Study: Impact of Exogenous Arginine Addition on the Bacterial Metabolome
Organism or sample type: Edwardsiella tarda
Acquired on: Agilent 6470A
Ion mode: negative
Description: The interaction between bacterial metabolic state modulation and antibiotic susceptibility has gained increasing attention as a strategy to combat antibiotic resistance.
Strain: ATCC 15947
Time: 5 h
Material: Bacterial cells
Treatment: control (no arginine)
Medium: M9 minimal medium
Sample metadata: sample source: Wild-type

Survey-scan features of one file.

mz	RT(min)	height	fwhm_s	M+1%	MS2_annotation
196.0369	8.48	8.5e6	5	-
875.5180	8.49	1.3e8	5	46
1300.7714	8.49	1.1e7	4	59
112.5654	8.51	2.7e7	3	-
550.1868	8.51	2.5e7	4	36
1326.7866	8.51	6.8e6	3	70
438.2617	8.51	6.3e6	5	24
450.2623	8.52	2.4e9	5	22
253.2170	8.52	1.5e8	5	18
901.5333	8.52	6.9e7	3	48
897.4998	8.52	7.0e6	5	50
112.8162	8.52	5.5e6	5	-
453.1316	8.53	7.2e6	5	-
447.4195	8.53	7.1e6	4	-
455.2407	8.54	1.9e8	5	24
112.5659	8.54	2.5e7	3	-
100.9322	8.54	1.2e7	8	-
112.5681	8.54	9.5e6	3	-
923.5149	8.54	6.1e6	3	59
612.3151	8.54	6.4e7	4	30	C27H51NO12P-
518.2492	8.54	5.7e7	4	-
450.0962	8.54	6.1e6	3	-
543.3195	8.55	6.9e6	4	34
309.1736	8.56	1.0e7	6	18
112.9844	8.59	4.2e7	8	3
582.3044	8.59	9.0e6	5	28
180.9719	8.60	6.5e6	8	-
248.9599	8.61	1.2e7	7	4
174.9550	8.61	8.8e6	7	4
316.9471	8.61	8.5e6	7	6
452.2411	8.63	8.7e6	5	23
381.2047	8.64	4.8e7	4	18	C17H34O7P-
100.9323	8.64	1.2e7	6	-
311.1681	8.65	2.8e7	13	18	C17H27O3S-
518.2493	8.66	6.9e7	4	25
132.9221	8.66	1.3e7	114	-
586.2371	8.66	1.1e7	4	29
447.4163	8.70	1.2e7	3	-
453.1359	8.70	1.2e7	3	-
923.5149	8.70	1.2e7	7	52
451.3023	8.70	6.8e6	6	-
450.2626	8.71	4.2e9	6	20
901.5343	8.71	2.2e8	4	50
253.2169	8.71	9.9e7	6	18
550.1868	8.71	4.6e7	4	34
112.5655	8.71	4.6e7	6	-
112.5680	8.71	1.8e7	6	-
1352.8030	8.71	1.4e7	4	88
112.8162	8.71	9.7e6	6	-
100.1709	8.71	7.4e6	4	-
451.0873	8.71	5.6e6	6	19
438.2619	8.72	2.1e7	6	23
466.2562	8.73	9.0e6	5	24
115.9194	8.75	5.1e7	49	-
455.2407	8.76	1.8e8	5	22
100.9322	8.76	1.5e7	5	-
481.2573	8.77	5.4e8	4	28
353.1998	8.77	9.6e6	4	18
120.3141	8.77	6.2e6	4	-
846.4909	8.78	1.5e7	5	43
549.2440	8.78	8.8e6	4	26
569.3351	8.79	5.6e6	4	39
452.2409	8.80	1.5e7	5	22
381.2043	8.81	5.0e7	6	19	C17H34O7P-
396.2533	8.81	5.7e6	8	-
395.2202	8.82	3.4e9	8	17	C18H36O7P-
227.2011	8.82	3.4e8	8	17
463.2076	8.82	1.4e8	8	21	C19H37NaO9P-
791.4487	8.82	5.1e7	5	40	C36H73O14P2-
813.4307	8.82	1.2e7	6	49
476.2766	8.82	8.3e6	4	27	LPE 18:2, C23H44NO7P [M-H]-
478.2564	8.82	8.3e6	12	25
495.1439	8.82	5.5e6	7	32
531.1946	8.83	1.7e7	9	19
397.5780	8.83	1.2e7	4	-
392.8827	8.83	1.1e7	4	-
185.0209	8.83	8.1e6	8	-
599.1818	8.83	6.9e6	11	24
395.3556	8.86	1.1e7	5	-
626.3316	8.87	1.7e8	6	32	C28H53NO12P-
395.3707	8.87	1.5e7	4	15
803.4482	8.87	7.2e6	5	45
152.9945	8.87	5.9e6	8	-
407.2193	8.87	9.4e7	6	22
100.9322	8.89	1.3e7	4	-
438.2623	8.92	8.5e7	4	23
596.3203	8.92	3.5e7	5	33
112.9843	8.93	4.3e7	13	2
316.9470	8.93	6.5e6	15	7
248.9597	8.94	9.0e6	13	4
174.9549	8.94	6.3e6	13	-
536.2980	8.96	9.5e6	5	30
492.2715	8.96	7.7e6	5	29
549.2438	8.96	5.7e6	3	25
100.9322	8.97	1.5e7	6	-
395.3558	8.97	7.2e6	5	-
481.2574	8.98	4.7e8	4	28
532.2648	8.98	3.9e7	4	27
614.3302	8.98	7.0e6	6	36
395.1722	8.98	6.0e6	5	-
